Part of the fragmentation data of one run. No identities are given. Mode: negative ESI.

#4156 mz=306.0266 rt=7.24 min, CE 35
59.0135 100
141.0166 47
142.0199 26
60.0169 21

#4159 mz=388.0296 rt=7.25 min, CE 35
141.0166 100
59.0135 74
142.0199 36
60.0169 11
223.0197 3
127.0009 3
143.0206 3

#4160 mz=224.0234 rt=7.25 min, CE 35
59.0135 100
60.0169 34
142.0199 12
141.0165 11

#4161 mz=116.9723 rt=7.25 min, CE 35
59.0135 100
78.4683 5
71.1493 5
77.3129 5

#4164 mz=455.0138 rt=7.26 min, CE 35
141.0166 100
127.0009 97
59.0135 48
209.0040 11
223.0197 8
291.0072 6
305.0228 2

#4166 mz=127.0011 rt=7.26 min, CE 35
59.0135 100

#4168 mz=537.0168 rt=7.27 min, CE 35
141.0165 100
127.0009 76
59.0135 28
291.0071 22
209.0040 15
223.0197 13
305.0227 10
373.0102 3

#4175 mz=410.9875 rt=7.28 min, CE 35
246.9809 100
141.0165 66
59.0135 41
328.9839 15
164.9776 4
182.9884 3

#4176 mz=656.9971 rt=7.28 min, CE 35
246.9809 100
328.9839 69
141.0166 56
410.9870 49
59.0135 20
352.9451 6
270.9424 6
434.9486 5
164.9777 3
492.9895 3

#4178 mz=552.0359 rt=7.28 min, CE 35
141.0166 100
59.0135 29
142.0198 22
223.0197 14
305.0227 10
246.9809 10
328.9839 8
306.0261 8
224.0231 6
410.9872 3

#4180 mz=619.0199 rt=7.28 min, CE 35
141.0165 100
127.0009 61
59.0135 27
291.0071 24
305.0227 17
223.0197 15
209.0040 12
373.0102 8
387.0258 4

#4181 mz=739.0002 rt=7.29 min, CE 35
246.9809 100
328.9839 64
410.9868 62
141.0165 47
59.0135 15
492.9900 10
352.9451 5
270.9422 4
434.9480 3
164.9777 3

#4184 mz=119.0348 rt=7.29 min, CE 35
59.0136 100

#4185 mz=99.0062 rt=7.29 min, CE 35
59.0135 100

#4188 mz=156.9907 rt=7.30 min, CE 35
59.0136 100

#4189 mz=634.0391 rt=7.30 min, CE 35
141.0166 100
59.0135 27
142.0199 22
305.0228 17
223.0197 15
306.0262 12
246.9809 10
328.9839 7
224.0231 6
388.0292 5

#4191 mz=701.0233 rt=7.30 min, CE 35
141.0166 100
127.0009 51
291.0072 29
305.0227 25
59.0135 22
223.0197 17
373.0101 14
209.0040 13
387.0259 11
455.0125 2

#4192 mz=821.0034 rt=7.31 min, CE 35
246.9809 100
328.9839 71
410.9869 66
141.0165 40
492.9898 20
59.0135 11
574.9930 9
434.9485 4
352.9452 4
270.9420 2

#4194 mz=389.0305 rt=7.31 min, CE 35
141.0165 100
59.0135 77
143.0207 26
142.0199 18
61.0178 9
127.0010 7
60.0169 7
223.0194 3
99.0061 3

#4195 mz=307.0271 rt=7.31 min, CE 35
59.0135 100
141.0165 43
143.0207 22
61.0178 21
60.0169 11
142.0199 11
127.0010 4

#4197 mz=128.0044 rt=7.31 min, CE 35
59.0135 100
60.0168 16

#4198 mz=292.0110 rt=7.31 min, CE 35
59.0135 100
127.0009 60
128.0042 25
60.0169 23
141.0165 21
142.0199 19

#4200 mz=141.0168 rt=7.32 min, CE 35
59.0135 100

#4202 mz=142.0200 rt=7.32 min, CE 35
59.0135 100
60.0169 21

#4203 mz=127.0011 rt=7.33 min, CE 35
59.0135 100

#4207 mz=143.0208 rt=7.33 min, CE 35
59.0135 100
61.0178 42
60.0169 23
99.0060 6
60.9928 3

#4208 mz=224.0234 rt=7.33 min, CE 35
59.0135 100
60.0169 35
142.0199 12
141.0165 11

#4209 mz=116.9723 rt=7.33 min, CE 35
59.0135 100
102.6576 7
108.2684 6
87.3096 6
91.4612 6
62.5742 6
82.2542 5
51.2175 5
58.7803 5

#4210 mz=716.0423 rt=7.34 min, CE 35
141.0165 100
305.0227 25
59.0135 22
142.0199 20
223.0196 17
306.0261 13
387.0258 11
388.0290 8
224.0230 6
246.9809 5

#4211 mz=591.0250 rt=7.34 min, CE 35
141.0165 100
59.0135 25
223.0196 17
345.0152 13
246.9808 12
305.0227 10
263.0122 10
328.9836 9
410.9870 2
387.0244 2

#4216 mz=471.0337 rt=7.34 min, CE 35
141.0165 100
59.0135 44
246.9809 19
143.0207 17
142.0199 13
328.9839 11
223.0197 9
127.0009 4
61.0178 4
263.0124 3

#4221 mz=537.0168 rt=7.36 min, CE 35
141.0165 100
127.0009 75
59.0135 27
291.0071 20
209.0040 15
223.0197 14
305.0227 10
373.0104 3
142.0199 2

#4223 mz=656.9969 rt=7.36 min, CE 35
246.9809 100
328.9839 69
141.0165 62
410.9869 49
59.0135 25
270.9422 9
352.9451 9
434.9481 6
164.9777 3
492.9897 3

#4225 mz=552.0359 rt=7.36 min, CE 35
141.0166 100
59.0135 28
142.0199 23
223.0197 14
305.0228 11
246.9809 8
306.0262 8
328.9840 6
224.0230 6
60.0169 3

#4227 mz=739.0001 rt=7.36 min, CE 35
246.9809 100
328.9839 69
410.9868 64
141.0165 53
59.0135 19
492.9898 11
352.9450 8
270.9422 6
434.9478 6
164.9778 3

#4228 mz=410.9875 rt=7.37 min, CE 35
246.9809 100
141.0165 64
59.0135 42
328.9839 14
164.9776 4
182.9882 3
247.9840 2

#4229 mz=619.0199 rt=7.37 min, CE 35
141.0165 100
127.0009 63
291.0071 25
59.0135 25
305.0227 18
223.0197 15
209.0040 13
373.0101 9
387.0261 4

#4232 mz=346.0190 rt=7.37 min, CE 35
59.0135 100
141.0165 94
142.0199 49
60.0168 22
99.0060 9

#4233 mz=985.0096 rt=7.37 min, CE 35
246.9808 100
328.9838 89
410.9868 54
141.0165 47
574.9929 29
492.9898 24
656.9952 13
59.0135 11
352.9450 8
434.9479 5

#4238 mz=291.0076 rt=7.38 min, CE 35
59.0135 100
127.0009 74
141.0165 36

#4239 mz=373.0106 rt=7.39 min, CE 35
127.0009 100
141.0166 76
59.0135 64
209.0040 4

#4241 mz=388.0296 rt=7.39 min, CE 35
141.0166 100
59.0135 72
142.0199 36
60.0169 11
223.0197 3
143.0206 3
224.0231 2

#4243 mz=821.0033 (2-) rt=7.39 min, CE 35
246.9809 100
328.9839 97
410.9868 79
141.0165 33
492.9898 31
574.9929 28
656.9958 9
434.9480 9
352.9451 8
59.0135 6

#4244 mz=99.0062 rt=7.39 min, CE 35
59.0135 100

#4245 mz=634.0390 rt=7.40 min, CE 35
141.0166 100
59.0135 26
142.0199 21
305.0227 19
223.0197 14
306.0261 12
246.9809 7
224.0231 6
328.9839 5
388.0293 5

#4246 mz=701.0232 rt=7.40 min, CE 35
141.0165 100
127.0009 52
291.0070 26
305.0226 24
59.0135 22
223.0196 16
373.0100 16
209.0040 12
387.0259 10
455.0135 2

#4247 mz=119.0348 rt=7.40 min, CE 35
59.0135 100

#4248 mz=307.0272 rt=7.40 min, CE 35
59.0135 100
141.0165 47
143.0207 26
61.0178 22
60.0169 12
142.0198 11
127.0008 3

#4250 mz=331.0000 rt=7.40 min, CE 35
127.0009 100
59.0135 65
141.0165 55
99.0058 5
84.9902 4

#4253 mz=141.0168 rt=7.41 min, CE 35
59.0135 100

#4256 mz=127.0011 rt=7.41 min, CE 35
59.0135 100

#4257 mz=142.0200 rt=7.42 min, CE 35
59.0136 100
60.0169 20

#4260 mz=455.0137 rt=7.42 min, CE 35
141.0165 100
127.0009 98
59.0135 50
209.0040 12
223.0197 8
291.0071 7

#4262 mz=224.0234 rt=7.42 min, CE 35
59.0135 100
60.0169 35
142.0199 12
141.0165 11

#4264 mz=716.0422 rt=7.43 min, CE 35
141.0165 100
305.0227 26
59.0135 23
142.0198 20
223.0197 17
306.0262 14
387.0258 11
388.0291 9
224.0231 6
246.9809 4

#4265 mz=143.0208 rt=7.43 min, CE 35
59.0135 100
61.0178 43
60.0169 24
99.0060 5
60.9928 2

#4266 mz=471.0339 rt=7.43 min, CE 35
141.0166 100
59.0136 42
143.0207 20
246.9809 15
142.0199 15
328.9840 9
223.0198 9
61.0178 4
60.0169 4
225.0241 3

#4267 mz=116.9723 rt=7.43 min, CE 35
59.0135 100
75.2024 6
98.8248 6
85.6989 5
67.9618 5
53.6768 5
52.5742 5
70.5769 5

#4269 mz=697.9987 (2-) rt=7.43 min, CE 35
141.0165 100
352.9451 60
434.9480 51
59.0135 28
516.9510 21
598.9542 17
270.9422 16
246.9809 10
680.9572 10
762.9593 7

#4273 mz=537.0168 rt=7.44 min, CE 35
141.0165 100
127.0009 78
59.0135 29
291.0071 20
209.0040 16
223.0197 14
305.0227 11
373.0100 3

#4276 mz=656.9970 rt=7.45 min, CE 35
246.9809 100
328.9839 67
141.0165 65
410.9869 50
59.0135 28
270.9422 11
352.9451 11
434.9480 8
164.9777 3
492.9898 3

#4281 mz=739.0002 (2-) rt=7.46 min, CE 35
246.9810 100
328.9840 91
410.9870 75
141.0166 41
492.9900 23
352.9452 13
574.9931 12
434.9482 12
59.0135 8
516.9510 5

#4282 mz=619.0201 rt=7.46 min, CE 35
141.0165 100
127.0009 62
59.0135 26
291.0071 25
305.0227 18
223.0197 14
209.0040 13
373.0101 8
387.0256 4

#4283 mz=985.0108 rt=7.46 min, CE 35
246.9809 100
328.9839 87
410.9868 59
141.0165 54
574.9929 31
492.9899 25
656.9962 13
59.0135 12
352.9450 9
434.9481 6

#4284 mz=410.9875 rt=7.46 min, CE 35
246.9809 100
141.0165 68
59.0135 46
328.9839 13
164.9777 4
182.9884 3

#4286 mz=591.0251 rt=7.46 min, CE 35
141.0165 100
59.0135 25
223.0196 15
305.0226 12
345.0152 11
263.0120 9
246.9808 8
328.9836 6
181.0091 3
387.0259 2

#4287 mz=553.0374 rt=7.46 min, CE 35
141.0166 100
246.9809 31
59.0135 28
328.9839 26
223.0197 13
142.0199 11
143.0206 11
410.9870 8
305.0227 7
345.0155 5

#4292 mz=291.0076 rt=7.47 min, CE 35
59.0135 100
127.0009 76
141.0165 37

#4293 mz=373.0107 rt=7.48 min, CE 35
127.0009 100
141.0166 75
59.0135 61
209.0040 4

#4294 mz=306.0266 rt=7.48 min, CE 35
59.0135 100
141.0166 47
142.0199 27
60.0169 22

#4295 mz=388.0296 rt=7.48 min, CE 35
141.0166 100
59.0135 72
142.0199 37
60.0169 10
223.0197 3
143.0206 3
224.0230 2

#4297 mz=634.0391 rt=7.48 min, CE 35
141.0166 100
59.0135 27
142.0199 22
305.0227 17
223.0197 14
306.0262 11
246.9809 6
224.0231 5
388.0292 5
387.0258 5

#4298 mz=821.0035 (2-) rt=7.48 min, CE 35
328.9839 100
246.9809 100
410.9869 77
141.0165 37
492.9899 31
574.9929 28
434.9481 11
352.9450 9
656.9960 8
59.0135 6

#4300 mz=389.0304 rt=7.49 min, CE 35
141.0165 100
59.0135 76
143.0207 32
142.0199 20
61.0178 10
60.0169 8
127.0009 5
223.0197 3
225.0241 2
99.0061 2

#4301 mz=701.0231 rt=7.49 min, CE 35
141.0165 100
127.0009 53
291.0071 28
305.0227 25
59.0135 22
223.0197 17
373.0100 15
209.0040 13
387.0258 11

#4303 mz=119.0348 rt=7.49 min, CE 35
59.0135 100

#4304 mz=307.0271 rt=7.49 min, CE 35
59.0135 100
141.0165 41
143.0207 24
61.0178 23
60.0169 11
142.0198 11
127.0009 3

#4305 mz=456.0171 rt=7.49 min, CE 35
127.0009 100
141.0165 92
59.0135 57
142.0198 29
128.0042 23
209.0040 9
60.0168 7
223.0197 7
210.0074 5
291.0072 3

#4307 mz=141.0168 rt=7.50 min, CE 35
59.0135 100

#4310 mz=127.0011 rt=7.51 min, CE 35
59.0135 100

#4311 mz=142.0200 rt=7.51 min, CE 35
59.0136 100
60.0169 21

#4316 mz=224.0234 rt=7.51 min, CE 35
59.0135 100
60.0169 35
142.0199 13
141.0165 11

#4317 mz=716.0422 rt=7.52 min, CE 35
141.0166 100
305.0227 26
59.0135 21
142.0199 19
223.0197 17
306.0262 14
387.0258 12
388.0292 8
224.0231 6
246.9809 3

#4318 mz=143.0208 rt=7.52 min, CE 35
59.0135 100
61.0178 40
60.0169 21
99.0060 5
60.9928 3

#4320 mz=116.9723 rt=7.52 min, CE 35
59.0135 100
94.4961 7
106.0467 7
77.1679 7
67.9915 5

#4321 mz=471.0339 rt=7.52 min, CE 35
141.0165 100
59.0135 45
143.0206 19
246.9809 16
142.0199 14
328.9839 9
223.0197 9
127.0009 8
61.0177 3
225.0240 3

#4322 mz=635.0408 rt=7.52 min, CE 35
141.0165 100
246.9808 46
328.9838 35
59.0135 26
410.9868 18
305.0226 13
142.0198 12
223.0196 11
143.0206 10
127.0009 8

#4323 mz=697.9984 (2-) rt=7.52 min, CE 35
141.0165 100
352.9450 56
434.9479 51
59.0135 27
516.9509 21
598.9543 17
270.9421 17
246.9809 10
680.9563 8
762.9606 7

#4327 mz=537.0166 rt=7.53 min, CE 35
141.0165 100
127.0009 76
59.0135 28
291.0070 20
209.0040 16
223.0196 13
305.0226 10
373.0099 3

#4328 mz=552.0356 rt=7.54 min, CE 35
141.0165 100
59.0135 29
142.0199 23
223.0197 14
305.0227 12
306.0261 8
246.9809 8
328.9839 6
224.0231 6
60.0169 3

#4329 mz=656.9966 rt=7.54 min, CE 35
246.9809 100
328.9839 70
141.0165 57
410.9868 51
59.0135 23
352.9449 9
270.9421 8
434.9480 6
164.9777 3
492.9897 2

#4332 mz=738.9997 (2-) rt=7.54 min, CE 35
246.9809 100
328.9838 86
410.9868 77
141.0165 33
492.9897 22
574.9927 12
434.9479 8
352.9450 7
59.0135 5
598.9549 3

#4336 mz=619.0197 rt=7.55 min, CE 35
141.0165 100
127.0009 62
59.0135 27
291.0071 25
305.0227 18
223.0197 15
209.0040 13
373.0101 9
387.0260 4

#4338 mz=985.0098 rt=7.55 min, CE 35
246.9809 100
328.9839 94
410.9868 61
141.0165 45
574.9927 30
492.9895 24
656.9963 15
59.0135 11
352.9448 4
738.9969 3

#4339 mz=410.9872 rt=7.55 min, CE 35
246.9808 100
141.0165 74
59.0135 48
328.9838 14
164.9779 5
182.9881 3

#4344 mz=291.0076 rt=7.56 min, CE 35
59.0135 100
127.0009 73
141.0165 36

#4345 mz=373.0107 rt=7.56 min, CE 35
127.0009 100
141.0165 76
59.0135 66
209.0040 4

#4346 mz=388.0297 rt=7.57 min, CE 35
141.0165 100
59.0135 70
142.0198 34
60.0168 10
127.0008 5
223.0197 3
143.0207 3

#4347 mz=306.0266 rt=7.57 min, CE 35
59.0135 100
141.0165 48
142.0199 27
60.0169 21
127.0009 2

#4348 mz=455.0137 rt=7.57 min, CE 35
141.0165 100
127.0009 100
59.0135 50
209.0039 13
223.0193 8
291.0067 6
305.0226 2

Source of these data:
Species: Vibrio cholerae
Instrument: Thermo Fusion Orbitrap
Material: bacterial cells
Strain: N16961 background
Method: hilic neg
Run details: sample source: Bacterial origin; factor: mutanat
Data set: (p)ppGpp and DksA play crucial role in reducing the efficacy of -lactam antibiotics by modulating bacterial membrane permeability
